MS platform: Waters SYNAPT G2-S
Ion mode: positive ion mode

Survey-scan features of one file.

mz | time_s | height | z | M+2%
359.240 | 725 | 1.1e3 | - | -
311.126 | 725 | 7.5e2 | - | -
315.232 | 726 | 5.7e3 | - | -
323.196 | 726 | 4.2e3 | - | -
301.202 | 726 | 4.2e3 | - | -
261.221 | 726 | 4.1e3 | - | -
243.211 | 726 | 2.5e3 | - | -
317.179 | 726 | 1.9e3 | - | -
772.619 | 726 | 1.2e3 | - | -
758.561 | 726 | 6.0e2 | - | -
467.312 | 727 | 3.0e3 | - | -
217.105 | 727 | 8.0e2 | - | -
452.236 | 727 | 6.5e2 | - | -
501.376 | 728 | 4.6e3 | 1 | -
808.580 | 728 | 1.7e3 | - | -
383.367 | 728 | 1.2e3 | - | -
832.577 | 728 | 7.3e2 | - | -
813.619 | 728 | 7.2e2 | - | -
357.088 | 728 | 6.5e2 | - | -
475.321 | 728 | 6.0e2 | - | -
167.986 | 728 | 5.5e2 | - | -
181.145 | 728 | 5.5e2 | - | -
691.496 | 729 | 2.3e3 | - | -
770.599 | 729 | 7.3e2 | 1 | -
175.098 | 729 | 5.7e2 | - | -
116.972 | 731 | 2.6e3 | - | -
475.328 | 731 | 9.7e2 | - | -
667.437 | 731 | 9.1e2 | - | -
427.246 | 732 | 2.4e3 | - | -
623.413 | 732 | 1.4e3 | 1 | -
748.609 | 732 | 1.1e3 | - | -
816.586 | 732 | 6.2e2 | - | -
773.527 | 732 | 6.0e2 | - | -
288.921 | 732 | 5.6e2 | - | -
429.261 | 733 | 2.2e3 | - | -
356.295 | 733 | 2.0e3 | - | -
579.387 | 733 | 1.9e3 | - | -
692.500 | 733 | 8.5e2 | - | -
823.540 | 733 | 8.2e2 | - | -
385.285 | 733 | 6.3e2 | - | -
730.568 | 733 | 6.2e2 | - | -
196.155 | 733 | 5.1e2 | - | -
355.282 | 734 | 7.0e3 | - | -
443.334 | 734 | 6.3e3 | - | -
399.308 | 734 | 5.2e3 | - | -
535.361 | 734 | 3.6e3 | 1 | -
785.616 | 734 | 2.7e3 | - | -
299.257 | 734 | 1.5e3 | - | -
371.317 | 734 | 1.3e3 | - | -
327.230 | 734 | 9.3e2 | - | -
202.109 | 734 | 5.8e2 | - | -
371.255 | 734 | 5.5e2 | - | -
491.334 | 735 | 4.0e3 | 1 | -
447.308 | 735 | 3.5e3 | 1 | -
735.544 | 735 | 3.1e3 | - | -
326.305 | 735 | 1.1e3 | - | -
549.337 | 735 | 8.8e2 | - | -
809.582 | 735 | 8.2e2 | - | -
779.565 | 735 | 6.7e2 | - | -
264.268 | 735 | 6.3e2 | - | -
642.512 | 735 | 6.3e2 | - | -
932.224 | 735 | 5.8e2 | - | -
571.323 | 735 | 5.6e2 | - | -
647.470 | 736 | 3.4e3 | 1 | -
457.349 | 736 | 1.7e3 | - | -
178.118 | 736 | 1.3e3 | - | -
707.495 | 736 | 9.5e2 | - | -
377.264 | 736 | 7.3e2 | - | -
414.270 | 736 | 6.6e2 | - | -
779.582 | 736 | 6.3e2 | - | -
858.593 | 736 | 6.0e2 | - | -
792.668 | 736 | 5.5e2 | - | -
317.206 | 737 | 8.5e3 | 1 | -
333.239 | 737 | 2.1e3 | - | -
604.448 | 737 | 1.3e3 | - | -
768.573 | 737 | 1.3e3 | 1 | -
146.980 | 737 | 1.1e3 | - | -
772.524 | 737 | 1.1e3 | - | -
822.542 | 737 | 1.1e3 | - | -
415.283 | 737 | 5.7e2 | - | -
243.232 | 738 | 3.2e3 | - | -
403.282 | 738 | 1.7e3 | - | -
222.147 | 738 | 1.1e3 | - | -
370.312 | 738 | 9.6e2 | - | -
792.587 | 738 | 7.2e2 | - | -
337.235 | 738 | 6.1e2 | - | -
335.127 | 738 | 5.6e2 | - | -
874.566 | 738 | 5.1e2 | - | -
385.173 | 739 | 5.2e3 | - | -
407.213 | 739 | 2.9e3 | 1 | -
812.614 | 739 | 1.7e3 | - | -
273.182 | 739 | 1.5e3 | - | -
807.569 | 739 | 1.4e3 | - | -
664.460 | 739 | 1.2e3 | - | -
143.016 | 739 | 1.0e3 | - | -
598.488 | 739 | 7.6e2 | - | -
165.077 | 739 | 5.8e2 | - | -
391.189 | 740 | 4.8e3 | - | -
603.444 | 740 | 4.2e3 | - | -
429.196 | 740 | 3.4e3 | - | -
